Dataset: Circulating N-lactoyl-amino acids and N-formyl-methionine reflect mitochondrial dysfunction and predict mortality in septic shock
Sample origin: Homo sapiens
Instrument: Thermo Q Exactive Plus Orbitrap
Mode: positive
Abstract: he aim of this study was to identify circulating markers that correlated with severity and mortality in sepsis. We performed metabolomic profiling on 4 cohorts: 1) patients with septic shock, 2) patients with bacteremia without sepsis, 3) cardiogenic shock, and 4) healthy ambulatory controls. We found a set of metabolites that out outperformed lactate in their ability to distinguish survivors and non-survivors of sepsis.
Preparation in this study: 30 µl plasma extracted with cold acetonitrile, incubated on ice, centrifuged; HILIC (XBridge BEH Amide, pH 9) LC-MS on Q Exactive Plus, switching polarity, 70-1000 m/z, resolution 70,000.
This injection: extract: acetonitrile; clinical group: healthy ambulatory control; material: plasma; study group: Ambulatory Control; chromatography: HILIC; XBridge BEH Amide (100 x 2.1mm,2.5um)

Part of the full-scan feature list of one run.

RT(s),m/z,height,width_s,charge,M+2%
414,120.066,1.9e5,35,-,-
414,396.990,1.7e5,19,-,-
414,72.081,9.9e4,40,-,-
414,302.020,9.5e4,16,-,-
414,171.077,8.5e4,32,-,-
414,351.213,7.8e4,5,-,-
414,318.151,6.7e4,11,-,-
414,212.043,5.6e4,12,-,-
414,428.037,5.0e4,95,-,-
414,286.104,4.4e4,12,-,-
414,452.207,4.2e4,8,-,-
414,699.036,3.8e4,11,-,-
414,673.116,3.6e4,20,-,-
415,114.092,5.2e5,70,-,-
415,367.991,2.2e5,23,-,-
415,99.055,2.1e5,106,-,-
415,419.177,1.8e5,7,-,-
415,344.014,1.3e5,17,1,-
415,215.016,1.2e5,14,-,-
415,390.982,8.6e4,23,-,-
415,315.000,5.8e4,8,-,-
415,275.094,4.6e4,14,-,-
415,350.015,4.6e4,16,-,-
415,195.088,4.6e4,96,-,-
415,127.039,4.5e4,11,-,-
415,315.156,4.4e4,7,-,-
416,84.045,5.8e5,68,1,-
416,191.103,4.4e5,33,1,-
416,342.189,2.9e5,6,-,-
416,198.037,1.2e5,16,-,-
416,129.102,1.1e5,7,-,-
416,188.176,8.6e4,58,-,-
416,182.081,8.6e4,18,-,-
416,408.180,8.1e4,14,-,-
416,505.176,7.0e4,7,-,-
416,835.213,7.0e4,7,-,-
416,97.028,6.9e4,6,-,-
416,457.011,5.8e4,20,-,-
416,450.158,4.9e4,5,-,-
416,82.053,4.2e4,55,-,-
417,177.087,6.6e5,35,1,-
417,325.113,3.1e5,6,1,-
417,257.074,2.1e5,15,-,-
417,162.076,1.9e5,112,-,-
417,85.040,1.9e5,479,-,-
417,487.166,1.5e5,7,-,-
417,300.167,1.5e5,7,-,-
417,370.999,1.2e5,67,-,-
417,232.141,1.2e5,7,-,-
417,132.102,1.1e5,62,-,-
417,85.028,1.1e5,8,-,-
417,145.050,8.4e4,7,-,-
417,318.130,6.7e4,23,-,-
417,277.139,6.5e4,7,-,-
417,348.070,6.5e4,25,-,-
417,262.152,5.2e4,6,-,-
417,227.064,5.2e4,23,-,-
417,163.060,4.9e4,5,-,-
417,412.964,4.7e4,20,-,-
417,271.091,4.5e4,10,-,-
417,148.097,4.5e4,23,-,-
417,283.160,4.2e4,5,-,-
417,372.995,3.8e4,68,-,-
419,331.148,4.0e5,10,1,-
419,543.132,3.3e5,6,1,-
419,218.150,1.6e5,6,-,-
419,381.026,1.3e5,40,-,-
419,430.162,1.2e5,65,-,-
419,353.142,1.1e5,9,-,-
419,320.035,9.2e4,15,-,-
419,247.177,7.1e4,10,-,-
419,289.072,6.5e4,69,-,-
419,156.082,5.7e4,23,-,-
419,87.046,5.2e4,92,-,-
419,403.008,4.7e4,34,-,-
419,377.146,4.6e4,15,-,-
419,288.088,4.5e4,69,-,-
420,124.087,2.2e5,105,-,-
420,359.125,1.9e5,68,1,-
420,176.103,1.8e5,26,-,-
420,239.139,1.6e5,7,-,-
420,347.122,1.3e5,10,-,-
420,332.193,9.4e4,6,-,-
420,478.992,6.4e4,14,-,-
420,501.199,5.9e4,42,-,-
420,261.077,5.0e4,64,-,-
420,317.132,4.8e4,7,-,-
420,323.153,4.0e4,6,-,-
420,359.031,3.9e4,18,-,-
420,93.045,3.7e4,28,-,-
420,334.137,3.7e4,63,-,-
421,359.044,3.1e5,41,1,-
421,133.061,8.9e4,72,-,-
421,336.009,7.0e4,14,-,-
421,368.002,5.4e4,73,-,-
421,108.056,4.9e4,93,-,-
421,262.081,3.7e4,23,-,-
421,436.983,3.5e4,20,-,-
422,291.155,5.8e5,10,1,-
422,297.175,4.3e5,10,1,-
